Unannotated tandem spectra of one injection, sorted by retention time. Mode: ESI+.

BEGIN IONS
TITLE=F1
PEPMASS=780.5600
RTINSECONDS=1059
720.560 999
184.043 399
721.510 336
596.529 149
719.671 121
597.537 45
595.513 22
END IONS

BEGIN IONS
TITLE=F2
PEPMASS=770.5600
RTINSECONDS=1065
184.050 999
185.025 184
646.590 164
710.487 86
629.474 83
186.145 66
711.542 57
645.611 40
752.585 34
753.578 32
END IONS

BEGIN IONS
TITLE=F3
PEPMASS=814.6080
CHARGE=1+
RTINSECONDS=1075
756.609 999
629.597 465
755.577 130
673.594 124
184.025 84
754.596 71
796.750 40
797.543 38
628.655 34
627.554 26
END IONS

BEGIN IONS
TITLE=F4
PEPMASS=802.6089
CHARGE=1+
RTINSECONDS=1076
184.074 999
444.220 317
619.467 289
146.982 161
618.524 155
619.538 139
682.451 134
185.077 106
503.293 93
445.223 65
END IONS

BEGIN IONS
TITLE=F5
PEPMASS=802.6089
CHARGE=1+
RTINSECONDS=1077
743.603 999
742.585 440
744.664 380
184.061 158
784.690 108
619.629 101
503.354 90
785.600 78
682.612 57
783.689 56
END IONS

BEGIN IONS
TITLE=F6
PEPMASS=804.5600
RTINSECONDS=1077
621.487 999
184.074 647
745.480 474
146.982 440
804.553 279
599.505 238
465.239 24
END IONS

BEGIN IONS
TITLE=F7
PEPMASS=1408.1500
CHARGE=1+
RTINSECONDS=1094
704.622 999
703.719 885
887.703 758
886.852 481
888.622 195
705.581 189
886.231 69
718.646 44
717.648 37
686.632 28
END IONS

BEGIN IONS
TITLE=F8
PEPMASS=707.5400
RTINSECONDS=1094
184.044 999
185.036 186
186.049 129
688.650 39
689.726 29
187.137 22
END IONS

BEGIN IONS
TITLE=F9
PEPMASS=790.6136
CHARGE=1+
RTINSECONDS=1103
732.630 999
184.032 300
610.628 195
649.573 109
262.226 71
628.628 70
731.744 50
730.478 45
526.402 25
773.730 21
END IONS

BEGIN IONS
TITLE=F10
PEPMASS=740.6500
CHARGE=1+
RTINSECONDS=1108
184.074 999
185.039 194
710.834 134
722.716 95
599.577 78
721.734 73
740.642 68
186.121 59
END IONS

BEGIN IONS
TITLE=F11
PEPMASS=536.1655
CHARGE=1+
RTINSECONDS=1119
281.052 999
299.063 854
415.038 571
149.045 562
344.978 203
341.019 155
221.085 144
359.030 143
147.066 123
326.967 119
END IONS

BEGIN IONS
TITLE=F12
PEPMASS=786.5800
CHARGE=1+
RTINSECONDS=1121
184.074 999
185.078 398
186.078 363
187.082 70
645.487 65
125.000 47
164.009 21
END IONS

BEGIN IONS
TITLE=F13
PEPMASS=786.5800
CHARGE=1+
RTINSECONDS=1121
184.064 999
185.044 411
186.039 353
743.515 334
645.542 238
187.058 73
END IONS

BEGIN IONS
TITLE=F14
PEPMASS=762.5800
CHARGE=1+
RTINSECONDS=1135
184.040 999
185.052 469
186.034 437
187.007 104
END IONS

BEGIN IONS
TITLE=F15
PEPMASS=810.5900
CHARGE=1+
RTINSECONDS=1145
184.074 999
185.043 165
750.596 127
749.613 32
END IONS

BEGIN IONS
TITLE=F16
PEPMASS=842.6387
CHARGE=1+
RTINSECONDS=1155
659.503 999
184.074 693
146.982 454
637.521 158
783.490 128
513.245 64
827.081 45
575.061 39
217.775 38
342.093 37
END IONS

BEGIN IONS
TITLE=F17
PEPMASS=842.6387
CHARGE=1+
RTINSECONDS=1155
783.580 999
784.675 485
659.587 106
END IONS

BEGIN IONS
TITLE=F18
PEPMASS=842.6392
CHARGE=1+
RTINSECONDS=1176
784.621 999
783.606 870
183.994 240
782.615 123
701.652 87
550.410 63
659.561 33
767.694 29
824.678 22
END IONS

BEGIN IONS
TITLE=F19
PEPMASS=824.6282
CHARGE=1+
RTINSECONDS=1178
184.074 999
198.089 278
765.468 190
185.077 179
162.956 172
164.954 141
544.880 78
322.028 70
644.326 67
274.072 67
END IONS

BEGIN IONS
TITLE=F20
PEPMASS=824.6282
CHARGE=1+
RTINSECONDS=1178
765.570 999
766.678 399
764.500 137
544.342 106
792.755 69
641.631 48
184.229 40
806.409 31
528.481 26
END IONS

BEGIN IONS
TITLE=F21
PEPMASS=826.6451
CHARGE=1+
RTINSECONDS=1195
767.585 999
826.638 609
768.680 604
184.140 179
794.734 164
643.524 159
462.423 85
797.274 77
464.393 67
551.561 66
END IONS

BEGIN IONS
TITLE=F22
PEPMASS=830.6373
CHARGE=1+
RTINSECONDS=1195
771.623 999
772.662 195
647.601 127
770.773 66
790.648 57
794.729 56
184.141 29
791.667 23
END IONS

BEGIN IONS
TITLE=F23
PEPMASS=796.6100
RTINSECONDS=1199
184.113 999
736.633 225
185.026 155
737.604 64
612.609 43
735.769 25
END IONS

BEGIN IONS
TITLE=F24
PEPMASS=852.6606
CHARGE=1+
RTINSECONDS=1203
794.665 999
793.684 747
735.619 268
792.531 161
833.872 159
490.483 121
832.740 107
834.864 87
669.602 82
668.749 80
END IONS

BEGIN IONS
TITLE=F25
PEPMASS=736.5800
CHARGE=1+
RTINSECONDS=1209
184.074 999
185.078 249
186.078 101
125.000 36
END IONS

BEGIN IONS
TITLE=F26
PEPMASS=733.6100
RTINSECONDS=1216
184.074 999
185.078 261
186.078 108
125.000 20
END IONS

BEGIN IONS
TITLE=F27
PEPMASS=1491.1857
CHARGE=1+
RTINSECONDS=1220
943.724 999
760.670 729
731.660 523
774.677 83
745.693 29
END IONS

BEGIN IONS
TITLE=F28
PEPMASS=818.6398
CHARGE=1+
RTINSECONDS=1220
760.626 999
184.061 223
759.638 200
758.724 41
689.981 32
761.410 21
END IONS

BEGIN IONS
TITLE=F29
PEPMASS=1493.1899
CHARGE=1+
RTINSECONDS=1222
944.839 999
945.828 746
761.704 734
732.749 496
943.824 448
760.691 403
762.810 400
731.783 305
733.740 287
775.784 82
END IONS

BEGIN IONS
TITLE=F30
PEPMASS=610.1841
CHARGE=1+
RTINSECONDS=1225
355.071 999
221.085 294
285.011 231
281.052 182
299.063 149
149.046 149
400.986 136
239.096 110
415.038 96
267.000 89
END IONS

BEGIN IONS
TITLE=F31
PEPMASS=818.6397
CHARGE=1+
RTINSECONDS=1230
760.688 999
184.059 462
759.571 140
552.509 51
677.420 44
506.549 31
504.428 31
801.742 29
505.469 21
END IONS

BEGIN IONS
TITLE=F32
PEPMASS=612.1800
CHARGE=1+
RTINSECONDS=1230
357.069 999
355.071 760
356.072 498
221.085 448
149.045 338
285.011 330
287.008 215
402.984 202
281.051 198
299.063 168
END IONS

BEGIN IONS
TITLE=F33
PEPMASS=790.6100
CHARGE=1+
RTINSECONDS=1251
184.085 999
185.060 387
186.076 299
187.133 40
END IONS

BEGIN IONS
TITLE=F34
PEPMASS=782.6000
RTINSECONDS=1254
184.088 999
723.761 173
627.589 100
599.755 60
END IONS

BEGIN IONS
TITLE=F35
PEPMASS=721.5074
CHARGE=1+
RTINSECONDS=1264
184.088 999
597.479 175
185.153 136
280.306 126
703.538 68
186.178 47
704.529 46
580.673 36
663.425 25
283.346 22
END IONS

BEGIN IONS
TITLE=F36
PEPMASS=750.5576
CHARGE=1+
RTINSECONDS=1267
184.060 999
625.565 551
626.561 470
364.284 209
185.051 186
390.272 108
663.520 86
387.254 71
732.682 70
392.235 53
END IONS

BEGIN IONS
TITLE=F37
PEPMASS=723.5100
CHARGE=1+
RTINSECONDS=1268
184.074 999
186.078 433
185.078 386
187.081 106
603.536 93
146.983 83
495.247 67
671.377 63
530.123 60
553.322 55
END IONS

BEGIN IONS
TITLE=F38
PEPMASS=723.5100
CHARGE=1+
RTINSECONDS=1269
625.553 999
664.502 680
663.467 359
599.563 359
598.562 316
705.577 294
184.022 249
185.019 140
706.530 136
186.090 103
END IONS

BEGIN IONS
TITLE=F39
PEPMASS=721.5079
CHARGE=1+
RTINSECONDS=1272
184.074 999
185.078 276
186.079 144
END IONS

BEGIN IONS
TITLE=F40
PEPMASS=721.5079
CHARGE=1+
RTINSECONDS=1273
184.068 999
185.046 304
186.006 152
480.443 39
479.397 33
481.444 25
478.412 24
482.393 21
END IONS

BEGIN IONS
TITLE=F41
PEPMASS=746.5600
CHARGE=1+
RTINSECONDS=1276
184.066 999
605.629 533
604.682 251
185.055 145
603.649 56
728.735 42
727.753 38
505.435 30
END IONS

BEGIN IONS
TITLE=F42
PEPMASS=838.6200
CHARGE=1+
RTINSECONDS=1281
184.044 999
185.035 151
778.633 123
779.619 63
186.049 44
777.680 22
END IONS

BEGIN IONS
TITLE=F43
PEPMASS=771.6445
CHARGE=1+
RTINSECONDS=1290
184.107 999
711.628 228
753.733 117
712.634 63
710.680 34
185.030 23
504.427 22
END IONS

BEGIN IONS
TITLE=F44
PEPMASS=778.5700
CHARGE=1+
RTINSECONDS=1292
393.301 999
392.297 917
390.296 741
760.600 403
394.287 392
386.280 356
389.326 247
759.581 220
385.310 212
387.274 178
END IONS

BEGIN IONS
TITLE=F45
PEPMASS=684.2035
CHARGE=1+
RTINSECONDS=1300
341.019 999
359.030 866
355.071 734
221.085 454
429.090 421
149.045 324
225.044 306
285.011 204
281.052 177
239.096 171
END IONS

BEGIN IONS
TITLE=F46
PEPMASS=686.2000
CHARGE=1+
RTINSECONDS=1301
341.019 999
361.028 989
343.017 988
359.030 909
221.085 767
149.045 699
355.071 671
357.069 662
342.019 649
360.030 573
END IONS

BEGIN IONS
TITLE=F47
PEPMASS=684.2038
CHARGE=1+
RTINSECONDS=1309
341.019 999
359.030 901
355.071 762
221.085 490
429.090 436
149.045 325
225.044 293
285.010 214
281.052 186
239.096 164
END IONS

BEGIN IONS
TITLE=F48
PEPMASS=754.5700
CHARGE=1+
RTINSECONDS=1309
393.290 999
392.315 740
394.270 367
735.585 295
736.582 269
362.297 253
361.292 169
363.267 105
END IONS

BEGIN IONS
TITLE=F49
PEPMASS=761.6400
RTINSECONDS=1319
184.034 999
185.040 275
743.704 202
186.030 100
742.739 24
END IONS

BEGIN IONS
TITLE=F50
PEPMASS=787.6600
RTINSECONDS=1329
184.010 999
185.066 253
769.686 219
186.031 78
768.822 25
END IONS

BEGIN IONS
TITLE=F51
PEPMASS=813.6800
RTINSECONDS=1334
184.060 999
185.073 192
794.785 135
795.760 134
186.091 41
END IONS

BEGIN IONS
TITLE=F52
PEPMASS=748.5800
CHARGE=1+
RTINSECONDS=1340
624.571 999
146.982 149
184.074 61
607.559 57
584.579 35
602.589 20
END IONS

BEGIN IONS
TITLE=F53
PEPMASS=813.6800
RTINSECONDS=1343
184.059 999
185.060 195
795.905 152
794.754 149
753.712 59
186.137 56
END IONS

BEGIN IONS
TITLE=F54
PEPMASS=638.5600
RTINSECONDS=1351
283.264 999
311.295 935
340.295 244
338.277 220
603.524 213
339.284 150
620.596 143
337.276 133
341.297 127
458.109 60
END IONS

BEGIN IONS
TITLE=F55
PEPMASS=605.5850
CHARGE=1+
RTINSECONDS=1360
588.506 999
570.585 691
299.277 616
346.348 526
586.617 48
569.596 35
300.254 26
264.324 20
END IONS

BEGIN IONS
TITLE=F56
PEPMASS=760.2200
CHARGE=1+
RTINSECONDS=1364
281.052 999
149.045 949
299.063 833
184.074 776
221.085 559
341.019 494
283.049 465
417.036 457
343.016 430
359.030 421
END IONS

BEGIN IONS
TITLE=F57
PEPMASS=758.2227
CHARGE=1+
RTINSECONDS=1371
184.074 999
281.052 634
299.063 526
149.045 482
341.019 473
359.030 405
415.038 360
221.085 335
355.071 316
225.044 225
END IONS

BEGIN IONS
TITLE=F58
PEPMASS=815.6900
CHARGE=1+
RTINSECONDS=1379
184.074 999
185.077 212
186.078 66
125.000 41
797.581 23
END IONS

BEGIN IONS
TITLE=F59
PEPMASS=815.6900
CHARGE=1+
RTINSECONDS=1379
184.058 999
797.768 294
185.050 256
186.065 100
691.678 73
796.873 54
690.704 37
756.718 28
798.466 24
785.172 22
END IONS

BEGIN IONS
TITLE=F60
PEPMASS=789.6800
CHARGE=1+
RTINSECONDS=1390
184.080 999
185.024 169
770.766 162
771.781 85
186.046 28
END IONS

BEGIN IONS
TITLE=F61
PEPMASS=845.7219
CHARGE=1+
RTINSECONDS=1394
836.467 999
837.209 471
816.357 441
630.755 267
530.186 235
827.662 187
631.787 162
531.001 133
184.148 126
806.909 95
END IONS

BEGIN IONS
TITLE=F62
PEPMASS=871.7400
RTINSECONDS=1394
871.743 999
812.632 901
688.641 494
813.663 291
853.897 229
811.842 121
854.768 52
184.108 46
689.673 44
809.813 44
END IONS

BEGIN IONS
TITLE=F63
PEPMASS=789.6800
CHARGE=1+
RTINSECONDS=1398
184.060 999
185.057 204
770.724 163
771.722 99
186.011 35
END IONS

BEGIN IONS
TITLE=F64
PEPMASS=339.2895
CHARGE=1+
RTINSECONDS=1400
265.251 999
247.259 573
135.097 252
95.093 234
121.057 219
149.112 203
109.119 190
97.098 154
81.083 153
163.146 122
END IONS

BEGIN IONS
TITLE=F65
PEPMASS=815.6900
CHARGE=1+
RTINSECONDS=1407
184.043 999
797.776 161
185.033 120
186.065 31
796.986 23
END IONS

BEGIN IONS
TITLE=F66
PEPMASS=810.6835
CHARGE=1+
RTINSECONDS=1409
184.074 999
627.590 572
626.585 547
264.269 290
751.582 252
750.580 215
146.982 140
282.279 46
125.000 38
185.077 36
END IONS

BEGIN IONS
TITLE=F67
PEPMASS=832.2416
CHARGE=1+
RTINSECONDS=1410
355.071 999
221.085 435
281.052 433
299.063 370
149.045 293
341.019 238
415.038 237
285.010 217
359.030 201
225.044 175
END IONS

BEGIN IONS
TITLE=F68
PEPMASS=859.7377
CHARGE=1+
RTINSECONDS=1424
184.074 999
385.275 351
386.278 312
474.372 102
475.372 83
377.399 67
376.394 62
93.070 55
131.086 41
91.054 40
END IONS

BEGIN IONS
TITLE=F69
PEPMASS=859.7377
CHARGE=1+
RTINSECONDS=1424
475.434 999
474.414 847
841.780 444
386.388 157
829.892 136
385.312 128
676.713 69
850.628 59
621.516 55
184.112 54
END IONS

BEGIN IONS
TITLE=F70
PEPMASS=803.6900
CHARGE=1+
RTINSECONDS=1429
184.043 999
185.016 186
784.714 156
785.738 92
186.058 22
END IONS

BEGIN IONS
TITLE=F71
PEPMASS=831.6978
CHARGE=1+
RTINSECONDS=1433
184.064 999
669.731 607
813.729 379
831.698 145
668.716 98
771.810 73
185.009 41
186.088 24
END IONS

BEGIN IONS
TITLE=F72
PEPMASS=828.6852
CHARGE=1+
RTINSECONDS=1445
184.014 999
768.666 439
769.738 177
799.421 172
828.685 107
767.716 62
810.725 33
798.520 29
END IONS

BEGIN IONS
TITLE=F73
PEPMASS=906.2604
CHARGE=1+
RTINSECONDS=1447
355.071 999
341.019 729
221.085 661
359.030 658
281.052 446
149.045 443
184.074 432
225.044 387
299.063 384
429.090 318
END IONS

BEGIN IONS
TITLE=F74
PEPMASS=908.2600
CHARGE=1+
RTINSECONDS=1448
355.071 999
221.085 903
341.019 747
359.029 662
149.045 643
225.043 539
357.069 517
299.063 509
281.052 508
356.072 430
END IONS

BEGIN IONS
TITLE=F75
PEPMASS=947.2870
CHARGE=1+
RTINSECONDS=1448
184.074 999
708.391 174
649.323 173
709.399 65
220.103 60
493.921 57
566.925 55
671.572 52
167.153 52
804.479 52
END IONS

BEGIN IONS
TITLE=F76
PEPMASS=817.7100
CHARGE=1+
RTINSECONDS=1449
184.065 999
185.060 287
799.843 268
186.061 97
799.103 36
END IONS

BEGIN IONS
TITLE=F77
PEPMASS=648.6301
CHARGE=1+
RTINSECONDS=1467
630.694 999
612.680 24
631.552 22
618.802 21
END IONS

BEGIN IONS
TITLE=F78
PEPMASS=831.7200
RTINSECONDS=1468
184.004 999
813.782 334
185.045 263
186.078 100
751.268 30
812.902 28
772.712 25
END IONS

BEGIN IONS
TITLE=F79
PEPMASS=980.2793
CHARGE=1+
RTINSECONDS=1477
281.052 999
221.085 978
355.071 960
341.019 911
299.063 838
359.029 819
149.045 805
225.044 638
415.038 525
285.010 379
END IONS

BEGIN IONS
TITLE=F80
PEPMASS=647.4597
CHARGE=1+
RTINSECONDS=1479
647.461 999
441.293 122
347.178 41
591.398 33
442.296 20
385.231 15
403.241 12
147.117 7
189.164 7
592.402 7
END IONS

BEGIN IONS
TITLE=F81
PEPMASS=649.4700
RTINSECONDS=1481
442.424 999
592.556 420
443.363 112
386.375 104
591.771 80
385.367 73
593.527 66
348.333 47
347.341 46
END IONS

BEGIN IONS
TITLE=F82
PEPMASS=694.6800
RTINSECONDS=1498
311.295 999
309.279 836
676.660 343
339.327 143
310.310 75
308.296 59
326.307 53
281.267 47
264.270 44
102.128 35
END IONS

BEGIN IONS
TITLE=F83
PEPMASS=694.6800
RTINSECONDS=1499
676.734 999
311.282 564
309.337 402
677.582 231
636.641 218
339.288 129
675.748 112
618.646 100
658.535 99
634.426 91
END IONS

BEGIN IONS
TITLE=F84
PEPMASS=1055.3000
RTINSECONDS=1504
355.072 999
356.092 557
429.083 408
281.034 388
503.125 358
430.177 324
504.214 285
341.103 122
282.033 118
1038.440 112
END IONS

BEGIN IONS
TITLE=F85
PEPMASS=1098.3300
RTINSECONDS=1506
1080.821 999
1062.849 524
1039.859 429
1079.790 366
1014.036 319
1038.272 308
1039.037 239
1061.947 194
657.474 189
1063.787 188
END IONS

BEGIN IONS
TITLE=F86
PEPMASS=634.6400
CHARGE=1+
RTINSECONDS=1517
265.273 999
264.270 827
283.284 251
266.276 237
282.280 224
616.638 130
253.273 116
252.270 115
368.390 72
284.286 64
END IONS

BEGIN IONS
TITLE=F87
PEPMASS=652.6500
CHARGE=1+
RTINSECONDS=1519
634.652 999
311.295 988
297.280 959
298.312 175
283.264 167
133.086 164
354.375 97
286.273 94
280.301 83
325.314 76
END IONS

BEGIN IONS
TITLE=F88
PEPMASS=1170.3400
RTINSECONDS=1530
1152.040 999
1152.887 896
1153.845 365
1120.010 353
802.726 279
1110.945 259
1066.121 252
1096.058 249
1134.997 245
855.018 240
END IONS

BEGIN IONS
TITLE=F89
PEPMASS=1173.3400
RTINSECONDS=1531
1155.132 999
1156.057 679
1113.253 445
990.073 417
1129.776 411
921.651 385
862.536 356
1088.609 338
694.780 333
1150.060 301
END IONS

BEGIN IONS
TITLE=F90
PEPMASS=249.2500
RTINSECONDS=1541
132.138 999
118.127 277
231.159 138
207.163 26
189.111 21
203.150 20
END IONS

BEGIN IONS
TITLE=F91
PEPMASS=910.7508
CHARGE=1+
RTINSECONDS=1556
893.799 999
601.611 720
599.608 680
875.889 107
613.609 52
615.618 50
611.523 44
623.587 40
597.612 37
871.901 24
END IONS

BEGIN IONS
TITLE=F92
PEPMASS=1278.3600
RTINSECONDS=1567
429.060 999
355.050 980
503.117 632
430.141 552
281.132 539
357.152 449
356.064 442
431.082 416
504.251 341
341.092 327
END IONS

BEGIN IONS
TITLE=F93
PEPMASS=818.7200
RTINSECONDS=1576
801.844 999
603.648 242
601.652 225
521.553 187
520.584 159
801.093 159
602.676 158
522.573 152
783.831 150
519.572 148
END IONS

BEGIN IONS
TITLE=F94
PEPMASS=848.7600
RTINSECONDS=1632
831.841 999
550.601 635
575.595 579
551.543 554
549.595 527
574.646 478
603.615 435
602.624 377
576.577 371
577.574 355
END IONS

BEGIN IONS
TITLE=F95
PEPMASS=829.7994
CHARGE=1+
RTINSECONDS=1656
570.548 999
523.473 402
225.221 122
272.298 76
95.086 58
407.659 39
671.155 37
135.117 37
299.259 35
351.664 32
END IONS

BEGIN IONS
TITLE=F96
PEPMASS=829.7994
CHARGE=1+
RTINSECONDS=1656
570.639 999
523.614 428
571.469 135
524.527 59
812.904 58
END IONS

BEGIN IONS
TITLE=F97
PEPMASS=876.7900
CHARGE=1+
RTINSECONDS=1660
576.608 999
577.561 781
602.608 730
859.829 648
603.580 565
578.550 527
858.841 410
575.626 394
604.566 303
579.537 276
END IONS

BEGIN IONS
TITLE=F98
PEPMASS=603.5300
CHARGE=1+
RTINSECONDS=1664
265.309 999
320.333 463
546.562 447
319.314 435
528.570 403
263.327 300
339.354 299
264.301 292
266.293 289
321.320 236
END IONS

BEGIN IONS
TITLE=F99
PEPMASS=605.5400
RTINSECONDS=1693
266.324 999
530.583 381
340.343 295
248.312 257
339.376 242
322.345 234
321.325 229
267.302 146
548.608 95
341.366 94
END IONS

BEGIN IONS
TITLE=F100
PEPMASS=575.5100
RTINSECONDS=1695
575.519 999
319.252 399
263.212 220
313.264 150
239.209 124
245.205 84
501.485 64
163.116 43
149.119 39
301.223 35
END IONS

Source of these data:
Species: Homo sapiens
Acquired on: LTQ Velos ETD
Preparation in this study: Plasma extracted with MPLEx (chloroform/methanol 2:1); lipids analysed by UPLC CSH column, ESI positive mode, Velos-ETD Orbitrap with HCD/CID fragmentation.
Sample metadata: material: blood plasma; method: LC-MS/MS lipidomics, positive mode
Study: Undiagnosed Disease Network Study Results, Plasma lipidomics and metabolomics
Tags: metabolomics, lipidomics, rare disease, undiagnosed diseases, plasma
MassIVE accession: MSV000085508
